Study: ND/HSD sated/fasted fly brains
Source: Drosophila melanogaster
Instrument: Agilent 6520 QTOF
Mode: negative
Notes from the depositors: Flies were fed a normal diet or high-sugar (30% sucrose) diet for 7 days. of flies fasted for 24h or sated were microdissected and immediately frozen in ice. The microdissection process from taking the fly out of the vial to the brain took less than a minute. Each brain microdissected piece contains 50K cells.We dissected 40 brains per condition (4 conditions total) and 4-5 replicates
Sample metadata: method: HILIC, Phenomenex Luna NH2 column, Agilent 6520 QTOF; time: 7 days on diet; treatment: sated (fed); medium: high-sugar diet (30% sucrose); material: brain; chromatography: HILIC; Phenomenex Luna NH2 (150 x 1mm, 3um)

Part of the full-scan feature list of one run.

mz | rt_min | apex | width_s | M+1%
366.929 | 19.34 | 3.1e3 | 10 | -
310.904 | 19.34 | 2.6e3 | 17 | -
288.954 | 19.35 | 5.8e3 | 6 | -
207.070 | 19.35 | 2.3e3 | 59 | -
565.049 | 19.37 | 9.2e3 | 8 | 18
232.927 | 19.42 | 1.1e4 | 18 | -
412.309 | 19.42 | 2.7e3 | 15 | 30
286.913 | 19.42 | 2.6e3 | 10 | -
258.923 | 19.44 | 3.9e3 | 21 | -
275.089 | 19.49 | 5.8e3 | 7 | -
502.010 | 19.52 | 1.3e4 | 6 | 22
424.034 | 19.52 | 1.2e4 | 7 | -
579.987 | 19.52 | 5.5e3 | 6 | -
346.056 | 19.54 | 1.1e5 | 7 | 14
361.074 | 19.54 | 3.1e4 | 7 | -
368.038 | 19.54 | 5.0e3 | 7 | 18
439.053 | 19.54 | 3.6e3 | 5 | -
517.026 | 19.54 | 3.5e3 | 6 | -
384.011 | 19.54 | 2.6e3 | 7 | -
360.073 | 19.55 | 4.1e3 | 7 | -
693.118 | 19.55 | 3.1e3 | 6 | 33
291.084 | 19.57 | 7.3e3 | 6 | 10
444.032 | 19.59 | 8.1e3 | 7 | 12
459.050 | 19.59 | 2.3e3 | 7 | -
122.033 | 19.67 | 2.0e4 | 19 | 10
187.002 | 19.67 | 3.9e3 | 13 | -
284.979 | 19.69 | 3.1e3 | 13 | -
121.030 | 19.72 | 2.5e5 | 19 | -
165.020 | 19.72 | 2.2e5 | 19 | 9
77.041 | 19.72 | 1.6e4 | 19 | 7
216.929 | 19.75 | 4.7e3 | 23 | -
198.919 | 19.77 | 2.4e3 | 23 | -
334.876 | 19.79 | 2.6e3 | 20 | -
272.872 | 19.79 | 2.3e3 | 10 | -
194.945 | 19.82 | 3.9e3 | 20 | -
176.940 | 19.84 | 5.6e3 | 22 | -
314.892 | 19.84 | 3.2e3 | 11 | -
236.904 | 19.87 | 4.2e3 | 23 | -
232.913 | 19.87 | 2.9e3 | 7 | -
272.870 | 19.87 | 2.3e3 | 25 | -
254.913 | 19.89 | 3.5e3 | 15 | -
174.947 | 19.90 | 2.9e4 | 30 | -
156.939 | 19.92 | 2.3e3 | 22 | -
254.915 | 19.95 | 2.9e3 | 24 | -
296.872 | 19.97 | 3.0e3 | 15 | -
434.818 | 19.97 | 2.5e3 | 13 | -
234.913 | 19.99 | 1.3e4 | 15 | 12
312.891 | 19.99 | 8.9e3 | 12 | 16
252.924 | 19.99 | 7.2e3 | 14 | -
390.867 | 19.99 | 4.0e3 | 11 | 20
372.857 | 19.99 | 4.0e3 | 12 | 21
330.899 | 19.99 | 3.7e3 | 11 | 15
338.888 | 19.99 | 2.8e3 | 17 | -
175.947 | 19.99 | 2.2e3 | 25 | -
291.083 | 20.00 | 9.2e3 | 19 | -
294.882 | 20.00 | 4.8e3 | 14 | 22
232.921 | 20.00 | 3.8e3 | 18 | -
476.830 | 20.00 | 2.3e3 | 11 | 39
386.033 | 20.19 | 7.1e3 | 9 | 15
611.144 | 20.35 | 2.0e4 | 9 | 28
633.125 | 20.35 | 2.4e3 | 9 | 29
305.068 | 20.37 | 2.4e3 | 8 | 26
272.883 | 20.39 | 8.6e3 | 11 | 28
194.909 | 20.39 | 7.6e3 | 8 | -
350.860 | 20.39 | 3.6e3 | 12 | -
116.962 | 20.39 | 2.5e3 | 30 | -
643.117 | 20.47 | 3.1e3 | 10 | 32
312.895 | 20.54 | 3.2e3 | 14 | -
194.907 | 20.55 | 2.5e3 | 10 | -
362.051 | 20.62 | 1.7e4 | 9 | 12
312.895 | 20.70 | 3.0e3 | 56 | -
194.938 | 20.75 | 2.1e3 | 14 | -
174.955 | 21.00 | 4.0e3 | 10 | -
347.040 | 21.04 | 2.7e4 | 9 | 12
502.995 | 21.04 | 6.1e3 | 9 | 20
425.018 | 21.04 | 3.5e3 | 9 | 22
580.972 | 21.05 | 2.9e3 | 12 | 40
352.858 | 21.25 | 2.3e3 | 82 | -
194.934 | 21.27 | 2.9e3 | 12 | -
286.912 | 21.27 | 2.7e3 | 35 | -
210.919 | 21.27 | 2.6e3 | 57 | -
370.868 | 21.27 | 2.2e3 | 40 | -
233.924 | 21.40 | 2.4e3 | 54 | -
194.938 | 21.54 | 2.3e3 | 17 | -
378.991 | 21.64 | 2.8e4 | 16 | 14
301.014 | 21.64 | 1.2e4 | 14 | 10
197.040 | 21.65 | 8.7e4 | 13 | -
191.020 | 21.65 | 1.2e4 | 14 | 9
134.037 | 21.65 | 2.8e3 | 12 | -
116.026 | 21.67 | 1.3e4 | 13 | -
456.968 | 21.67 | 5.3e3 | 18 | 23
300.017 | 21.67 | 3.6e3 | 16 | -
196.037 | 21.67 | 2.5e3 | 14 | -
372.971 | 21.69 | 3.6e3 | 18 | -
380.991 | 21.69 | 3.0e3 | 15 | -
377.994 | 21.72 | 7.1e3 | 17 | -
205.035 | 21.74 | 4.3e3 | 16 | -
210.915 | 21.77 | 2.6e3 | 19 | 18
337.898 | 21.90 | 3.6e3 | 52 | -
370.867 | 21.97 | 2.8e3 | 9 | -
132.937 | 22.14 | 2.3e3 | 95 | -
479.886 | 22.15 | 2.4e3 | 10 | -
323.933 | 22.17 | 6.4e3 | 12 | -
167.979 | 22.17 | 5.7e3 | 11 | -
401.910 | 22.17 | 3.9e3 | 12 | 20
245.956 | 22.17 | 3.9e3 | 11 | -
156.946 | 22.17 | 3.8e3 | 47 | -
116.963 | 22.17 | 2.5e3 | 130 | -
227.945 | 22.17 | 2.3e3 | 9 | -
210.919 | 22.52 | 3.0e3 | 64 | -
426.022 | 22.72 | 1.1e4 | 12 | 14
441.040 | 22.74 | 1.2e4 | 12 | -
352.858 | 22.75 | 2.9e3 | 74 | -
286.912 | 22.90 | 3.9e3 | 221 | -
517.036 | 22.90 | 2.5e3 | 25 | 42
233.925 | 22.92 | 3.0e3 | 227 | -
258.921 | 22.94 | 7.3e3 | 191 | -
343.072 | 22.97 | 2.4e3 | 24 | -
194.939 | 23.00 | 3.0e3 | 147 | -
208.935 | 23.02 | 2.8e3 | 77 | -
270.882 | 23.07 | 2.6e3 | 127 | -
175.044 | 23.12 | 5.9e3 | 274 | 15
294.888 | 23.12 | 2.7e3 | 193 | -
136.937 | 23.14 | 9.2e3 | 211 | -
345.009 | 23.15 | 3.3e3 | 11 | -
210.919 | 23.15 | 2.9e3 | 118 | -
338.987 | 23.19 | 2.7e3 | 10 | -
210.922 | 23.22 | 2.6e3 | 10 | -
192.904 | 23.27 | 2.2e3 | 88 | -
230.532 | 23.40 | 2.7e3 | 13 | -
230.529 | 23.42 | 3.3e3 | 8 | -
462.067 | 23.42 | 2.2e3 | 13 | -
156.946 | 24.04 | 3.2e3 | 104 | -
294.891 | 24.22 | 2.7e3 | 9 | -
208.935 | 24.24 | 3.0e3 | 91 | -
257.925 | 24.25 | 2.2e3 | 42 | -
194.939 | 24.32 | 2.9e3 | 25 | -
312.897 | 24.34 | 3.0e3 | 164 | 27
293.891 | 24.37 | 2.7e3 | 115 | -
983.004 | 24.44 | 2.2e3 | 13 | -
312.899 | 24.62 | 2.7e3 | 53 | -
210.917 | 25.42 | 2.9e3 | 8 | -
210.921 | 25.47 | 2.4e3 | 24 | -
352.858 | 25.54 | 3.7e3 | 185 | -
192.904 | 25.55 | 2.3e3 | 131 | -
270.882 | 25.82 | 2.6e3 | 120 | -
552.818 | 25.85 | 2.5e3 | 205 | -
274.881 | 25.99 | 3.0e3 | 191 | -
274.883 | 26.05 | 3.3e3 | 6 | -
174.956 | 26.40 | 7.8e3 | 130 | 7
173.958 | 26.40 | 7.5e3 | 113 | -
194.940 | 26.40 | 3.3e3 | 133 | -
430.835 | 26.40 | 2.2e3 | 173 | -
116.963 | 26.40 | 2.2e3 | 133 | -
132.936 | 26.44 | 2.3e3 | 41 | -
234.920 | 26.45 | 4.7e3 | 212 | -
155.948 | 26.60 | 6.4e3 | 113 | -
312.900 | 26.60 | 3.2e3 | 107 | 28
288.910 | 26.60 | 2.3e3 | 50 | -
270.881 | 26.72 | 2.7e3 | 89 | -
156.946 | 26.75 | 4.5e3 | 119 | -
474.842 | 27.07 | 1.9e4 | 451 | -
414.874 | 27.07 | 5.9e3 | 320 | 32
578.816 | 27.07 | 5.1e3 | 371 | -
234.924 | 27.07 | 3.5e3 | 15 | -
225.013 | 27.09 | 7.7e3 | 12 | 21
352.858 | 27.09 | 4.3e3 | 167 | 23
274.883 | 27.09 | 4.2e3 | 17 | -
293.891 | 27.09 | 4.2e3 | 129 | -
233.925 | 27.09 | 3.9e3 | 158 | -
234.921 | 27.09 | 3.7e3 | 31 | -
500.839 | 27.09 | 3.1e3 | 224 | 45
457.832 | 27.09 | 2.6e3 | 245 | -
172.958 | 27.10 | 7.5e4 | 137 | -
154.948 | 27.10 | 5.3e4 | 120 | -
336.899 | 27.10 | 3.7e4 | 161 | 25
232.925 | 27.10 | 2.7e4 | 148 | -
292.892 | 27.10 | 1.9e4 | 125 | -
136.937 | 27.10 | 1.2e4 | 121 | -
258.922 | 27.10 | 1.1e4 | 134 | 20
335.902 | 27.10 | 8.7e3 | 152 | -
310.902 | 27.10 | 7.7e3 | 128 | 27
395.869 | 27.10 | 5.7e3 | 226 | -
518.849 | 27.10 | 5.6e3 | 255 | 44
370.869 | 27.10 | 5.5e3 | 130 | 29
412.825 | 27.10 | 4.5e3 | 373 | -
294.889 | 27.10 | 3.9e3 | 119 | 20
210.926 | 27.10 | 3.0e3 | 15 | -
318.889 | 27.10 | 2.7e3 | 53 | -
552.818 | 27.10 | 2.6e3 | 176 | -
577.819 | 27.10 | 2.5e3 | 274 | -
439.876 | 27.10 | 2.5e3 | 70 | -
396.865 | 27.12 | 2.4e4 | 324 | 31
440.873 | 27.12 | 5.1e3 | 151 | 38
517.852 | 27.12 | 3.0e3 | 160 | -
257.925 | 27.12 | 2.8e3 | 126 | -
214.914 | 27.12 | 2.3e3 | 107 | -
656.792 | 27.12 | 2.3e3 | 284 | -
579.816 | 27.14 | 2.4e3 | 216 | -
314.027 | 27.19 | 9.8e3 | 8 | 37
